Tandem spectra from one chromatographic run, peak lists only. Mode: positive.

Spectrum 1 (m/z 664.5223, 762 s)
strong (>30%): 608.341 607.328 552.182 551.252 550.353 334.073
medium (5-30%): 662.390 647.253 646.237 549.206 495.186 431.243 337.101 336.114

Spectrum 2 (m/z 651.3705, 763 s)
strong (>30%): 649.349 636.741 634.226 632.300 631.464 606.257 591.156 443.221 442.237 412.205 353.187 337.171 333.050
medium (5-30%): 633.381

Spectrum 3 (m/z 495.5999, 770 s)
strong (>30%): 479.326 370.161 369.189
medium (5-30%): 480.445 478.258 463.053 454.303 449.298 435.216 395.208 382.147 324.378 283.127 235.005

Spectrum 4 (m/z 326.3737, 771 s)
strong (>30%): 186.233
weak (<5%): 218.928 198.909 185.004 170.990

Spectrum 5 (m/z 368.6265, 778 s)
strong (>30%): 364.272 345.768 343.772 333.272 327.022 324.283 321.113 300.171 296.230 277.229 256.022 198.152 144.084
medium (5-30%): 355.678

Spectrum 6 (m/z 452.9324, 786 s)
strong (>30%): 312.372
medium (5-30%): 438.243 435.224 413.241 411.144 325.095 313.361 309.135
weak (<5%): 436.140 433.159 431.719 430.971 314.387 172.200

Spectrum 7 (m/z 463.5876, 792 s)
strong (>30%): 355.194
medium (5-30%): 445.167 356.136 270.997
weak (<5%): 447.222 446.243 427.365 419.314 405.440 363.286 357.191 356.265 354.309 343.179

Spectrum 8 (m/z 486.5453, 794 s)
strong (>30%): 394.480 315.194
medium (5-30%): 469.382 468.301 454.219 441.298 440.812 395.387 367.401 333.278 316.194 240.248 213.214 212.205

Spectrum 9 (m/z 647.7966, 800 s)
strong (>30%): 591.344 527.352 441.245 385.231
medium (5-30%): 611.350 592.330 535.281 528.304 442.236 386.214 347.170 329.172 291.100 235.049

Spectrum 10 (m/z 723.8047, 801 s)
strong (>30%): 395.050 339.092
medium (5-30%): 690.592 679.273 677.296 634.472 397.224 393.040 341.145 340.222 338.137 337.100 324.962 251.054

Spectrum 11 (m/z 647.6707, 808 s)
strong (>30%): 591.369 527.359 441.248
medium (5-30%): 630.346 629.229 611.392 601.382 592.342 567.371 528.413 442.272 385.141 329.173 291.100

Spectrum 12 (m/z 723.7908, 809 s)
strong (>30%): 721.532 706.573 705.312 704.571 694.697 687.015 686.037 679.180 678.123 677.042 579.124 556.188 544.516 384.116

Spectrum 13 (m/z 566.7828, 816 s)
strong (>30%): 388.233 387.722 387.243 341.301
medium (5-30%): 507.255 389.217 388.722 342.314
weak (<5%): 509.215 415.217 386.318 385.849 359.296 267.286

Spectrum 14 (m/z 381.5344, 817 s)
strong (>30%): 379.173 365.207 364.240 363.305 359.843 358.834 339.162 324.272 309.281 292.147 272.116 254.106 253.265 205.022

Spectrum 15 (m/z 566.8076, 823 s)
strong (>30%): 551.370
medium (5-30%): 507.418 467.218 388.231 387.733 387.221 357.296 341.338 327.139 313.122
weak (<5%): 469.083 468.189 270.053 221.039

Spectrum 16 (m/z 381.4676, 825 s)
strong (>30%): 364.111 339.141 251.140
medium (5-30%): 369.397 364.866 363.096 362.369 361.216 349.240 240.047 235.178 222.772 163.053 161.112

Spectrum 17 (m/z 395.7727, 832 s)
strong (>30%): 377.286 311.166 293.149 269.171
medium (5-30%): 378.333 325.236 312.188 307.179 297.166 283.242 253.212 252.124 251.171 241.150

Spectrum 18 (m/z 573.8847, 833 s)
strong (>30%): 557.485 556.478 538.502 411.347
medium (5-30%): 555.320 555.074 549.773 529.374 529.167 433.227 376.387 339.177 280.129 276.219

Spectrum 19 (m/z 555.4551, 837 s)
strong (>30%): 311.333 298.316 283.248 270.251
medium (5-30%): 538.437 536.412 511.299 371.118 327.183 312.169 299.302 284.280 275.136 271.327

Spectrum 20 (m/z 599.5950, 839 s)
strong (>30%): 589.411 582.509 581.343 580.384 555.217 453.279 445.274
medium (5-30%): 537.399 519.242 513.229 467.054 415.184 371.187 303.230

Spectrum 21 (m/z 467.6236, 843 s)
strong (>30%): 451.327 449.377 448.418
medium (5-30%): 445.398 444.122 430.728 423.198 421.265 413.364 355.001 337.078 311.219 283.073 243.076

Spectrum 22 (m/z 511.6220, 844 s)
strong (>30%): 495.299 283.144 256.187
medium (5-30%): 494.184 493.048 479.304 477.274 470.090 467.264 465.269 455.252 383.160 327.121 213.111

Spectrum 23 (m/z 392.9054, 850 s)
strong (>30%): 279.059 149.010
medium (5-30%): 281.129 280.019 260.774 260.009 167.010 150.020
weak (<5%): 375.355 268.107 267.128 261.001 259.717 168.031

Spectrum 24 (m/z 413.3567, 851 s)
strong (>30%): 301.086
medium (5-30%): 302.057 189.047 170.968
weak (<5%): 393.333 322.255 285.163

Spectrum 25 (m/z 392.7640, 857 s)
strong (>30%): 278.958 166.977 148.997
medium (5-30%): 375.261 321.171 289.210 281.098 280.067 279.136 268.146 260.970 260.012 150.020 113.099

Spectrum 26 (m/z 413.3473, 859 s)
strong (>30%): 394.321 393.290 301.096 286.145 285.150 269.178
medium (5-30%): 396.406 395.388 365.291 337.164 270.173 268.110 197.089 170.946

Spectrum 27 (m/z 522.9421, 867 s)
strong (>30%): 298.316 270.263
medium (5-30%): 507.240 504.414 503.267 502.596 463.398 429.272 419.838 391.198 296.200 255.137
weak (<5%): 462.928 453.207

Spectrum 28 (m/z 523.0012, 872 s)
strong (>30%): 465.369 298.319 270.238
medium (5-30%): 481.327 479.322 476.144 463.290 445.061 313.302 297.160 296.295 283.120 271.316 255.077

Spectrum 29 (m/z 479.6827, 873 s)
strong (>30%): 197.117
medium (5-30%): 462.325 461.283 460.828 447.709 435.272 411.497 363.363 363.093 361.147 355.155 349.144 239.094 198.147

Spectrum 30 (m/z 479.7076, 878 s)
strong (>30%): 197.036
medium (5-30%): 463.236 457.241 435.264 431.253 363.290 350.806 350.275 349.227 348.988 283.070 269.991 239.085 198.044

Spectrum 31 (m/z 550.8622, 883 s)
strong (>30%): 298.362
medium (5-30%): 533.209 393.151 299.327 296.330
weak (<5%): 511.429 491.219 461.265 339.259 337.203 300.270 297.313 186.950

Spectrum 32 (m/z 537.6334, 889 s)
strong (>30%): 491.366 255.116
medium (5-30%): 492.354 256.156 213.107 197.062
weak (<5%): 519.329 493.536 479.266 296.178 257.054 238.996

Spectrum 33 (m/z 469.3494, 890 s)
strong (>30%): 467.177
medium (5-30%): 451.260 427.244 413.804 413.286 407.156 397.713 383.428 354.899 341.124 339.129 337.220 283.192 224.942

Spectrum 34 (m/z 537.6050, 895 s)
strong (>30%): 255.093
medium (5-30%): 256.106 213.096 197.069
weak (<5%): 497.268 492.441 491.487 491.298 464.339 303.201 257.154

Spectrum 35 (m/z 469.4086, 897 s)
strong (>30%): 451.225 442.304 412.216 409.391 399.296 385.242 339.122 328.183 299.250 283.093 184.165
medium (5-30%): 420.313 337.078 300.208

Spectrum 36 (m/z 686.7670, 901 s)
strong (>30%): 448.259 405.187 404.223 336.079
medium (5-30%): 643.401 642.365 640.267 618.308 617.285 406.189 376.152 337.114 236.022 192.038

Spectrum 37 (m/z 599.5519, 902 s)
strong (>30%): 555.175 507.319 493.221 445.329 415.209 371.225
medium (5-30%): 583.368 579.969 553.330 462.237 405.202 401.272 391.259 379.293

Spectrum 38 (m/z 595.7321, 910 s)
strong (>30%): 313.148 255.103
medium (5-30%): 577.214 314.163 271.160
weak (<5%): 272.128 256.095

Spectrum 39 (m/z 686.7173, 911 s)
strong (>30%): 640.318 405.211
medium (5-30%): 668.441 668.211 649.332 644.395 643.260 642.386 641.147 600.202 582.316 515.395 511.225 336.010

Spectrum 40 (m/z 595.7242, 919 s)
strong (>30%): 313.136
medium (5-30%): 577.227 509.192 314.237 271.064 255.093
weak (<5%): 578.144 576.408 315.116 256.104 213.037

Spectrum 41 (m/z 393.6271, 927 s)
strong (>30%): 269.137 268.151
medium (5-30%): 375.263 336.233 335.250 291.138 270.157 267.174 265.101 251.108 211.144 199.077
weak (<5%): 323.243 309.276

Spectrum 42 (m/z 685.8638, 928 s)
strong (>30%): 640.288
medium (5-30%): 683.394 669.326 662.866 641.340 617.320 615.868 596.709 555.303 537.245 515.326 513.396 507.432 428.930

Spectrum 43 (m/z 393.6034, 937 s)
strong (>30%): 269.133 268.140
medium (5-30%): 337.207 335.249 309.251 295.164 291.127 267.095 251.125 211.102 199.073 195.103 173.087 171.059

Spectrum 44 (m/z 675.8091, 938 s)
strong (>30%): 563.249 463.202 350.172 337.125 336.114
medium (5-30%): 640.992 585.362 564.366 541.234 450.108 449.101 419.085 282.053 218.144

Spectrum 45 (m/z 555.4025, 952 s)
strong (>30%): 536.223 511.216 453.338 371.239 327.101 314.081 313.133 311.214 257.803
medium (5-30%): 539.219 517.870 493.054 309.147 238.959

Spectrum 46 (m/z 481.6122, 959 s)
strong (>30%): 355.195
medium (5-30%): 453.287 356.184 325.179
weak (<5%): 465.213 409.944 357.257 326.117 283.186 239.083 217.116

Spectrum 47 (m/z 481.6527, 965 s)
strong (>30%): 355.229 283.149
medium (5-30%): 465.228 464.733 463.392 458.842 356.235 353.281 326.120 325.208 298.363 283.891 277.178 239.078

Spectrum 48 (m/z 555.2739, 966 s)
strong (>30%): 519.368
medium (5-30%): 521.377 520.402 461.348
weak (<5%): 553.407 371.162 327.137 324.297 273.174 237.071

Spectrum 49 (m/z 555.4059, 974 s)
strong (>30%): 519.398
medium (5-30%): 553.387 537.274 520.334 511.176 493.166 461.484 371.231 327.146 313.190 273.096
weak (<5%): 447.397 373.678 237.042

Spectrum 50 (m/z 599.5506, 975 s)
strong (>30%): 581.255 555.046 553.084 552.116 511.202 481.331 387.118 380.897 371.343 371.155 361.230 340.276 323.309 320.973

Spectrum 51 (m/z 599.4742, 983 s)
strong (>30%): 590.397 583.337 577.242 556.204 555.297 371.170 323.317
medium (5-30%): 554.213 471.334 433.459 415.229 354.084 313.307 172.991

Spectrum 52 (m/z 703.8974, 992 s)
strong (>30%): 570.413 569.370 419.085
medium (5-30%): 684.366 591.205 535.585 479.241 421.210 420.126 419.260 405.461 364.100 350.155 263.054

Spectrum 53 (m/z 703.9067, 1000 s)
strong (>30%): 698.647 640.024 591.184 577.220 569.251 555.268 545.178 488.710 477.145 437.116 392.837 365.219 339.116
medium (5-30%): 350.084

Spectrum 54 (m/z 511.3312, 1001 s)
strong (>30%): 495.194 494.338 327.157 283.146
medium (5-30%): 509.480 493.139 492.441 491.338 482.335 481.276 467.312 346.241 328.104 256.250

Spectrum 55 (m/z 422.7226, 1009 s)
strong (>30%): 336.239
medium (5-30%): 351.236 350.265 337.280 322.236 195.108 148.139 134.059
weak (<5%): 364.341 352.258 338.224 323.247 296.233 239.121

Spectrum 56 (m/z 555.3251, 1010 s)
strong (>30%): 555.323 553.329 536.335 511.144 371.219 327.114
medium (5-30%): 553.507 537.276 521.428 469.085 400.199 387.147 311.293 267.022

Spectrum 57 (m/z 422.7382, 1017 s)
strong (>30%): 336.237
medium (5-30%): 407.331 377.364 351.226 350.339 337.262 322.246 195.119 148.130
weak (<5%): 419.432 378.310 365.160 333.157 134.052

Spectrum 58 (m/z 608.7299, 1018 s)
strong (>30%): 547.324 355.024
medium (5-30%): 561.370 533.209 462.178 435.210 394.992 390.116 384.334 339.365 336.991 323.212 281.210 175.053

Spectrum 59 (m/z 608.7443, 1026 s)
strong (>30%): 599.339 408.370 407.209 354.934
medium (5-30%): 598.743 572.419 537.387 510.211 405.132 349.147 310.084 285.005 279.209 268.899

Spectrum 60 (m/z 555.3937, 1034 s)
strong (>30%): 537.282 536.487 511.166 510.264 467.182 327.200
medium (5-30%): 539.353 538.460 508.534 435.179 423.190 388.772 339.053 270.189

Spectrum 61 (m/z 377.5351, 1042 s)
strong (>30%): 293.181 251.130
medium (5-30%): 307.176 297.223 294.187 283.224 279.190 269.193 265.137 253.171 252.170 227.134 213.143 183.137

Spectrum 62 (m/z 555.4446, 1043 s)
strong (>30%): 538.289 536.258 511.249 508.397 483.411 467.099 438.274 371.188 327.161
medium (5-30%): 521.424 511.991 494.397 386.730 230.156

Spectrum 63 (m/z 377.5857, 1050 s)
strong (>30%): 293.176 253.155 251.165
medium (5-30%): 321.227 307.209 297.246 294.162 283.257 269.207 252.159 213.116 211.169 209.070 183.083

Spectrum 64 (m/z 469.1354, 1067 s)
strong (>30%): 467.217 413.236 339.115 337.157 329.171 328.199 300.300 299.215
medium (5-30%): 412.273 405.269 340.114 338.177 335.123 327.207

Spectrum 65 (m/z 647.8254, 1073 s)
strong (>30%): 591.336 442.283 441.270 385.202
medium (5-30%): 592.338 535.286 423.222 347.143 329.149 291.078 273.063 235.034
weak (<5%): 403.275 386.232

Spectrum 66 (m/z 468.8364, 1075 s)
strong (>30%): 467.220 426.264 420.294 379.192 339.129 337.115 335.118 300.142 299.217
medium (5-30%): 434.264 433.295 392.212 340.113 299.746

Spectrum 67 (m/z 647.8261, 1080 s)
strong (>30%): 591.349 441.275 385.188
medium (5-30%): 593.296 592.321 442.258 423.212 386.234 347.128 329.134 291.084 235.011
weak (<5%): 480.166 330.111

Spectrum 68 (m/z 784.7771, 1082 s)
strong (>30%): 776.772 775.803 764.301 739.119 721.247 719.335 633.647 628.147 617.241 607.210 526.397 502.298 472.992 375.099

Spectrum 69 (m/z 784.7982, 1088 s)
strong (>30%): 770.780 767.721 764.306 748.584 738.594 716.491 703.960 687.054 644.502 643.460 600.418 559.209 540.647
medium (5-30%): 743.585

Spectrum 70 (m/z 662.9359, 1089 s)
strong (>30%): 607.369 551.273 549.313 495.210 449.180 336.115
medium (5-30%): 645.273 644.816 608.408 552.239 550.299 500.210 496.262 450.234

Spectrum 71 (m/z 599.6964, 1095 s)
strong (>30%): 581.917 580.592 553.621 523.304 510.616 499.116 472.179 452.207 405.334 377.178 347.147 321.031 285.022 245.053

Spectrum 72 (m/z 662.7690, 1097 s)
strong (>30%): 607.317 552.239 551.235 550.342 549.244 495.274 336.113
medium (5-30%): 654.317 624.748 608.301 496.250 449.256 337.065 218.119

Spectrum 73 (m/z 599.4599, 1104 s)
strong (>30%): 584.601 583.086 582.655 578.273 560.491 556.173 555.252 532.616 531.648 524.960 494.741 434.218 350.834 349.147

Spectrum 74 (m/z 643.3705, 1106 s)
strong (>30%): 626.306 624.337 622.448 621.594 602.181 600.295 599.224 598.375 596.256 582.937 553.670 550.959 522.841 214.111

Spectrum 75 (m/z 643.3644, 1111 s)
strong (>30%): 634.772 625.908 625.104 624.657 616.606 599.088 596.929 595.630 590.084 583.367 582.710 582.221 574.837 299.991

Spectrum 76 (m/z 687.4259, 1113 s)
strong (>30%): 668.232 643.284 641.323 640.357 611.338 598.928 589.146 335.147
medium (5-30%): 644.393 617.588 607.116 595.854 527.209 401.990

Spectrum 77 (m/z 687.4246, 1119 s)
strong (>30%): 669.258 668.246 658.024 651.996 644.415 642.354 641.289 613.994 610.059 606.839 587.460 484.709 460.138 361.806

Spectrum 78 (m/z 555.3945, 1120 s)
strong (>30%): 522.974 511.190 455.189
medium (5-30%): 536.773 536.335 515.234 496.159 494.238 492.191 479.147 475.837 461.772 459.116 456.305

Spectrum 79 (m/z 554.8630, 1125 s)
strong (>30%): 530.023 524.775 523.653 511.125 501.678 494.137 490.178 455.187 453.274 447.960 412.429 362.792 361.877 359.944

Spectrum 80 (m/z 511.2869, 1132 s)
strong (>30%): 508.702 504.770 494.001 492.795 491.375 489.528 458.897 453.052 438.995 438.690 437.230 435.099 431.147 429.147

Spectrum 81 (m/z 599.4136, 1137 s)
strong (>30%): 582.299 581.638 580.791 572.147 556.430 555.275 554.595 552.786 517.023 508.709 471.022 450.363 378.818 373.865

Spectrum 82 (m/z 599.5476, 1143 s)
strong (>30%): 593.929 551.956 537.832 441.491
medium (5-30%): 596.027 581.145
weak (<5%): 569.137

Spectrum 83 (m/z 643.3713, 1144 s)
strong (>30%): 640.283 614.156 599.241 595.679 559.268 553.960 552.553 548.710 527.233 429.275 215.116 197.075 196.147
medium (5-30%): 600.132

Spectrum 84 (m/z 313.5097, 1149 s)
strong (>30%): 257.196 238.209 221.085 190.958 123.138 121.082 109.099
medium (5-30%): 294.281 284.147 271.273 240.272 152.959 137.119 131.116

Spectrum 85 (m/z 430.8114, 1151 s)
strong (>30%): 418.149 417.202 415.117 399.145 211.098
medium (5-30%): 412.197 400.096 397.182 381.265 369.137 331.245 261.241 203.138 179.029

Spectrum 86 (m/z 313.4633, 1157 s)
strong (>30%): 297.272 296.356 296.160 295.896 267.053 216.116 183.053 135.022 125.053 109.113
medium (5-30%): 257.221 256.994 185.084 173.178

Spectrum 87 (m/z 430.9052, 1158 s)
strong (>30%): 417.335 417.139 415.204 413.159 400.085 397.146 382.096 369.182 260.272 210.996 178.980
medium (5-30%): 399.166 204.207 144.991

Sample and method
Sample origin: Fungi
Mass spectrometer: amaZon X
Preparation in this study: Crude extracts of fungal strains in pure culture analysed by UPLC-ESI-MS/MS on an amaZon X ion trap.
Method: UPLC-ESI-MS/MS, amaZon X
Material: crude extract of pure fungal culture
Setting: root endosphere isolate
Title: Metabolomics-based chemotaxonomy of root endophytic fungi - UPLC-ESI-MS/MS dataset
